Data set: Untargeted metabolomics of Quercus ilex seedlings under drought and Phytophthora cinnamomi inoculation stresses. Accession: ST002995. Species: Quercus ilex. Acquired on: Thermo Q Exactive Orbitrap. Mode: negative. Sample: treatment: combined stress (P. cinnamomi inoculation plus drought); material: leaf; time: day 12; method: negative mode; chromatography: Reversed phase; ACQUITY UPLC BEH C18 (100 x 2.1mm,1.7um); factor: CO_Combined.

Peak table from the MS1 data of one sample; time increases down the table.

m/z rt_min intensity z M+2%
271.0493 0.49 6.1e6 - -
278.9811 0.49 6.1e6 - -
471.1353 0.49 5.6e6 - -
307.0339 0.49 5.2e6 - -
325.1138 0.49 5.2e6 - -
218.0669 0.49 5.0e6 - -
213.0169 0.49 4.8e6 - -
138.9706 0.49 4.2e6 - -
99.0087 0.49 4.0e6 - -
507.1561 0.49 3.9e6 - -
410.0986 0.49 3.8e6 - -
388.1091 0.49 3.8e6 - -
335.0384 0.49 3.8e6 - -
283.0491 0.49 3.7e6 - -
491.1614 0.49 3.6e6 - -
563.1826 0.49 3.5e6 - -
403.1089 0.49 3.3e6 - -
125.0243 0.49 3.3e6 - -
303.9206 0.49 2.8e6 - -
98.9642 0.49 2.5e6 - -
339.8973 0.49 2.3e6 - -
341.8943 0.49 2.3e6 - -
73.0293 0.49 2.0e6 - -
176.0565 0.49 1.9e6 - -
95.0138 0.49 1.9e6 - -
515.1417 0.49 1.9e6 - -
521.1719 0.49 1.9e6 - -
306.9977 0.49 1.8e6 - -
441.1052 0.49 1.7e6 - -
475.1299 0.49 1.6e6 - -
279.0194 0.49 1.5e6 - -
83.0138 0.49 1.5e6 - -
150.9704 0.49 1.2e6 - -
196.8947 0.49 1.2e6 - -
184.9923 0.49 1.2e6 - -
393.0821 0.49 1.1e6 - -
72.9929 0.49 9.8e5 - -
195.9919 0.49 9.6e5 - -
433.1201 0.49 9.0e5 - -
601.1385 0.50 6.6e6 - -
323.0787 0.50 6.1e6 - -
197.0664 0.50 4.1e6 - -
549.1669 0.50 3.9e6 - -
579.1775 0.50 3.8e6 - -
94.9808 0.50 3.5e6 - -
409.0786 0.50 3.0e6 - -
196.9761 0.50 3.0e6 - -
447.1352 0.50 2.7e6 - -
347.0753 0.50 2.3e6 - -
477.1460 0.50 1.9e6 - -
203.0309 0.50 1.7e6 - -
281.0510 0.50 1.4e6 - -
255.0721 0.50 1.3e6 - -
79.9572 0.50 1.2e6 - -
171.0297 0.50 9.1e5 - -
364.0922 0.50 7.1e6 - -
429.1246 0.50 7.0e6 - -
85.0293 0.50 5.9e6 - -
149.0090 0.50 5.3e6 - -
535.1511 0.50 4.0e6 - -
297.0824 0.50 3.9e6 - -
399.1143 0.50 3.3e6 - -
287.0441 0.50 3.3e6 - -
385.0983 0.50 2.6e6 - -
140.9861 0.50 2.6e6 - -
334.0827 0.50 2.1e6 - -
505.1776 0.50 1.8e6 - -
360.0239 0.50 1.3e6 - -
178.0436 0.50 1.2e6 - -
407.0993 0.50 1.2e6 - -
422.0982 0.50 1.0e6 - -
369.1035 0.51 7.1e6 - -
181.0717 0.51 6.4e6 - -
355.1243 0.51 6.1e6 - -
337.0773 0.51 5.4e6 - -
545.1718 0.51 5.0e6 - -
82.9541 0.51 4.9e6 - -
275.0173 0.51 4.8e6 - -
503.1618 0.51 4.8e6 - -
605.1937 0.51 3.1e6 - -
227.0324 0.51 2.9e6 - -
189.8079 0.51 1.9e6 - -
84.9511 0.51 1.8e6 - -
192.3159 0.51 1.7e6 - -
189.0404 0.51 1.7e6 - -
394.1127 0.51 1.6e6 - -
151.0069 0.51 1.6e6 - -
210.0077 0.51 1.5e6 - -
233.0301 0.51 1.3e6 - -
311.0981 0.51 1.3e6 - -
263.0406 0.51 1.1e6 - -
455.1224 0.51 1.1e6 - -
467.1196 0.51 9.3e5 - -
323.0977 0.51 8.8e5 - -
547.1513 0.51 7.7e5 - -
163.0247 0.51 7.2e6 - -
482.0655 0.51 6.7e6 1 -
305.0684 0.51 6.6e6 - -
251.0408 0.51 3.9e6 - -
166.0179 0.51 3.5e6 - -
408.1191 0.51 3.3e6 - -
207.0146 0.51 3.1e6 - -
335.1155 0.51 2.8e6 - -
415.1092 0.51 2.6e6 - -
235.0456 0.51 2.5e6 - -
303.0388 0.51 2.4e6 - -
304.0718 0.51 2.1e6 - -
150.0487 0.51 1.9e6 - -
246.0073 0.51 1.7e6 - -
353.0723 0.51 1.6e6 - -
342.1121 0.51 1.5e6 - -
489.1822 0.51 1.4e6 - -
473.1511 0.51 1.4e6 - -
194.9964 0.51 1.3e6 - -
109.0293 0.51 1.2e6 - -
133.9916 0.51 1.2e6 - -
514.1489 0.51 9.7e5 - -
211.0821 0.52 5.6e6 - -
189.0039 0.52 4.3e6 - -
193.0712 0.52 4.1e6 - -
75.0086 0.52 4.0e6 - -
232.0459 0.52 2.8e6 - -
348.0980 0.52 2.8e6 - -
174.0405 0.52 2.6e6 - -
189.8142 0.52 1.6e6 - -
141.0193 0.52 1.6e6 - -
190.0356 0.52 1.4e6 - -
247.0267 0.52 1.3e6 - -
331.0671 0.52 1.0e6 - -
155.0107 0.52 9.7e5 - -
259.0570 0.52 9.5e5 - -
696.2281 0.52 8.9e5 - -
343.0670 0.52 8.6e5 - -
93.0343 0.52 8.5e5 - -
125.0007 0.52 7.3e6 - -
170.9933 0.52 4.2e6 - -
202.0357 0.52 3.8e6 - -
355.0306 0.52 3.5e6 - -
175.0246 0.52 2.7e6 - -
117.0192 0.52 2.5e6 - -
686.0644 0.52 2.5e6 2 -
783.0675 0.52 2.3e6 1 -
363.1107 0.52 1.9e6 - -
265.0561 0.52 1.5e6 - -
72.9929 0.52 1.4e6 - -
933.0645 0.52 1.3e6 - -
157.0140 0.52 8.9e5 - -
204.0510 0.52 8.8e5 - -
241.0463 0.52 8.0e5 - -
144.0300 0.52 7.8e5 - -
513.1454 0.53 3.6e6 - -
645.1880 0.53 1.5e6 - -
190.6901 0.53 1.5e6 - -
115.9206 0.53 1.3e6 - -
532.0490 0.53 1.3e6 2 -
579.0290 0.53 1.2e6 - -
112.9810 0.53 1.1e6 - -
466.0282 0.53 1.1e6 - -
101.9336 0.53 8.5e5 - -
100.9335 0.53 4.9e6 - -
602.0618 0.53 4.1e6 2 -
321.0632 0.53 3.2e6 - -
647.2036 0.53 3.2e6 1 -
127.0035 0.53 3.1e6 - -
448.0312 0.53 2.6e6 1 -
219.0145 0.53 1.9e6 - -
144.9234 0.53 1.9e6 - -
228.9807 0.53 1.6e6 - -
436.0302 0.53 1.3e6 - -
497.1301 0.53 1.2e6 - -
188.0562 0.53 1.1e6 - -
633.0721 0.53 8.8e5 - -
145.0141 0.53 8.6e5 - -
443.1404 0.54 6.4e6 1 -
113.9888 0.54 5.6e6 - -
134.8945 0.54 5.1e6 - -
159.0298 0.54 3.4e6 - -
307.0481 0.54 2.4e6 - -
277.0538 0.54 2.2e6 - -
481.0964 0.54 2.1e6 - -
379.0685 0.54 1.8e6 - -
154.9985 0.54 1.3e6 - -
135.8946 0.54 8.3e5 - -
441.0338 0.54 8.0e5 - -
390.0725 0.54 4.3e6 - -
405.1010 0.54 3.1e6 1 -
103.0036 0.54 3.1e6 - -
139.0035 0.54 1.7e6 - -
403.0333 0.54 1.7e6 - -
303.0120 0.54 1.5e6 - -
174.0123 0.54 1.1e6 - -
698.0936 0.54 9.2e5 - -
217.0158 0.54 9.2e5 - -
116.9284 0.55 6.8e6 - -
349.0441 0.55 2.0e6 - -
419.0486 0.55 2.0e6 - -
133.0225 0.55 8.5e5 - -
288.9871 0.55 5.3e6 1 -
311.0051 0.55 2.6e6 - -
333.0269 0.55 1.6e6 - -
435.9944 0.55 1.5e6 - -
196.8947 0.56 4.0e6 - -
347.0592 0.56 3.4e6 - -
194.9368 0.56 3.3e6 - -
277.0327 0.56 3.3e6 - -
112.9814 0.56 2.7e6 - -
216.9092 0.56 1.3e6 - -
405.0645 0.56 1.1e6 - -
230.9909 0.56 5.4e6 - -
389.9893 0.56 2.2e6 1 -
259.0433 0.56 2.2e6 - -
194.9273 0.56 1.7e6 - -
311.0148 0.56 1.4e6 - -
447.9948 0.56 8.3e5 - -
252.9635 0.57 3.2e6 - -
310.9689 0.57 2.1e6 - -
247.0220 0.57 1.4e6 - -
307.0437 0.57 1.4e6 - -
230.9820 0.57 1.2e6 - -
216.9190 0.57 9.8e5 - -
335.9784 0.57 8.3e5 - -
314.8957 0.57 8.2e5 - -
91.0036 0.57 7.0e6 - -
487.1303 0.57 8.1e5 - -
347.0228 0.58 1.8e6 1 -
377.9889 0.58 1.2e6 - -
291.0530 0.58 4.3e6 1 -
274.0252 0.58 4.2e6 - -
351.0736 0.58 2.5e6 1 -
290.0565 0.58 1.2e6 - -
350.9497 0.58 7.9e5 - -
419.0610 0.59 2.0e6 - -
451.0878 0.59 9.0e5 - -
389.9531 0.60 1.4e6 1 -
331.9475 0.60 6.5e6 1 -
276.0247 0.60 1.6e6 - -
137.0242 0.60 1.5e6 - -
319.9470 0.60 1.2e6 - -
283.9024 0.60 9.7e5 - -
321.0824 0.61 6.4e6 1 3
289.0172 0.61 4.3e6 1 -
232.9393 0.61 3.7e6 - -
201.0015 0.61 1.3e6 - -
377.9524 0.61 9.5e5 - -
252.9730 0.61 3.4e6 - -
133.0101 0.61 2.3e6 - -
271.0224 0.61 1.3e6 - -
231.9310 0.61 1.2e6 - -
91.0036 0.62 7.5e6 - -
175.0611 0.62 3.9e6 1 -
112.9888 0.62 2.9e6 - -
128.0352 0.63 2.5e6 - -
643.1724 0.63 1.4e6 - -
281.0877 0.63 5.2e6 1 -
134.0471 0.63 2.0e6 - -
210.9624 0.64 3.8e6 - -
78.9590 0.65 5.3e6 - -
631.0575 0.66 1.0e6 - -
212.9107 0.66 8.3e5 - -
75.0087 0.67 1.5e6 - -
296.0702 0.67 1.1e6 - -
248.9602 0.67 7.9e5 - -
331.0669 0.67 8.4e5 - -
78.9590 0.68 5.7e6 - -
605.1932 0.68 2.3e6 1 9
261.0379 0.68 1.4e6 - -
395.0960 0.68 9.1e5 - -
259.0222 0.68 9.0e5 - -
343.1242 0.68 1.8e6 1 -
297.1189 0.68 1.0e6 - -
181.0176 0.69 1.4e6 - -
304.0785 0.71 1.5e6 - -
160.0614 0.72 1.3e6 - -
129.0193 0.73 2.2e6 - -
78.9590 0.73 5.9e6 - -
355.0305 0.73 1.3e6 1 -
313.1139 0.73 1.2e6 1 -
292.9235 0.73 7.9e5 - -
112.9815 0.74 2.3e6 - -
142.9750 0.74 2.0e6 - -
191.0110 0.74 9.6e5 - -
137.0243 0.74 1.1e6 - -
111.0087 0.75 4.6e6 - -
112.9822 0.75 2.7e6 - -
75.0087 0.76 1.3e6 - -
172.0615 0.79 2.8e6 - -
101.0243 0.79 2.5e6 - -
111.0087 0.80 5.5e6 - -
78.9590 0.80 5.3e6 - -
203.0197 0.80 4.8e6 - -
129.0193 0.81 2.0e6 - -
191.0113 0.81 1.2e6 - -
184.9547 0.81 1.1e6 - -
290.9455 0.81 1.5e6 1 -
310.9783 0.83 2.5e6 1 -
129.0193 0.83 1.9e6 - -
341.9077 0.83 1.8e6 - -
113.0247 0.83 1.7e6 - -
126.9357 0.83 1.5e6 - -
78.9590 0.83 5.4e6 - -
289.9367 0.83 4.2e6 - -
112.9816 0.83 2.7e6 - -
87.0086 0.83 2.1e6 - -
191.0113 0.83 1.4e6 - -
259.0070 0.83 1.1e6 1 -
113.9888 0.84 7.3e6 - -
128.9329 0.84 1.2e6 - -
75.0087 0.84 1.1e6 - -
191.0126 0.84 1.1e6 - -
408.9554 0.84 8.8e5 - -
112.9822 0.84 2.7e6 - -
126.9358 0.87 1.7e6 - -
87.0087 0.87 1.5e6 - -
78.9590 0.88 5.9e6 - -
275.0384 0.88 1.6e6 1 -
176.9359 0.89 3.9e6 - -
78.9590 0.90 5.6e6 - -
117.0192 0.90 5.0e6 - -
133.0505 0.91 2.3e6 - -
319.0656 0.91 8.8e5 1 -
349.0538 0.93 2.8e6 1 -
128.0352 0.95 5.9e6 1 -
78.9590 0.95 5.4e6 - -
112.9813 0.95 2.3e6 - -
99.0087 0.95 1.1e6 1 -
204.0876 0.95 8.5e5 1 -
343.0667 0.95 1.6e6 - -
267.9076 0.95 8.6e5 - -
101.0243 0.97 1.5e6 - -
168.0665 0.98 8.4e5 - -
142.9750 0.99 1.9e6 - -
314.9052 0.99 1.4e6 - -
89.0244 0.99 2.0e6 - -
78.9590 1.02 5.5e6 - -
113.9888 1.03 6.9e6 - -
78.9590 1.03 5.3e6 - -
176.9359 1.03 3.9e6 - -
173.0818 1.03 1.9e6 1 -
145.9307 1.03 1.1e6 - -
248.9602 1.03 8.3e5 - -
89.0244 1.04 2.1e6 - -
142.9750 1.04 1.9e6 - -
75.0087 1.04 1.0e6 - -
112.9816 1.05 2.5e6 - -
236.9781 1.07 3.3e6 - -
185.0065 1.07 1.6e6 - -
216.9443 1.07 1.2e6 - -
214.9962 1.07 2.6e6 - -
261.9416 1.08 1.1e6 - -
257.0278 1.08 7.9e5 - -
73.0294 1.09 1.2e6 - -
78.9590 1.11 5.4e6 - -
180.0665 1.11 2.5e6 - -
187.0248 1.11 1.7e6 1 -
243.0620 1.11 1.5e6 1 -
289.0676 1.11 1.1e6 1 -
248.0539 1.11 8.5e5 - -
341.0388 1.11 8.2e5 1 -
175.0247 1.12 8.8e5 - -
112.9821 1.14 2.3e6 - -
112.9816 1.15 2.6e6 - -
89.0244 1.15 1.9e6 - -
142.9750 1.15 1.9e6 - -
78.9590 1.17 5.3e6 - -
142.0508 1.18 1.6e6 - -
112.9819 1.18 2.4e6 - -
125.0243 1.19 3.8e6 - -
112.9816 1.19 2.4e6 - -
129.0193 1.19 1.3e6 - -
75.0087 1.19 1.0e6 - -
166.9985 1.19 1.9e6 - -
185.0091 1.20 8.9e5 1 -
284.0104 1.21 1.8e6 1 -
142.9750 1.21 1.8e6 - -
616.0521 1.22 9.6e5 2 -
253.0929 1.24 6.6e6 1 3
78.9590 1.24 4.8e6 - -
142.9750 1.26 1.7e6 - -
78.9590 1.27 5.3e6 - -
112.9818 1.27 2.2e6 - -
231.0274 1.28 1.1e6 - -
96.9601 1.30 2.7e6 - -
331.0670 1.31 1.2e6 1 -
633.0731 1.32 1.4e6 1 9
96.9601 1.32 2.6e6 - -
266.9911 1.33 2.9e6 1 -
123.0087 1.33 1.7e6 - -
339.0355 1.33 8.7e5 1 -
112.9818 1.34 2.1e6 - -
89.0244 1.34 1.9e6 - -
581.5395 1.34 8.8e5 2 -
147.0662 1.35 2.4e6 1 -
533.0523 1.36 2.3e6 - -
581.0377 1.36 1.6e6 - -
205.0353 1.40 9.9e5 1 -
599.0197 1.47 1.3e6 2 -
200.0564 1.47 4.9e6 1 -
329.0877 1.47 3.2e6 1 -
549.0232 1.47 1.9e6 2 -
173.0090 1.47 1.3e6 1 -
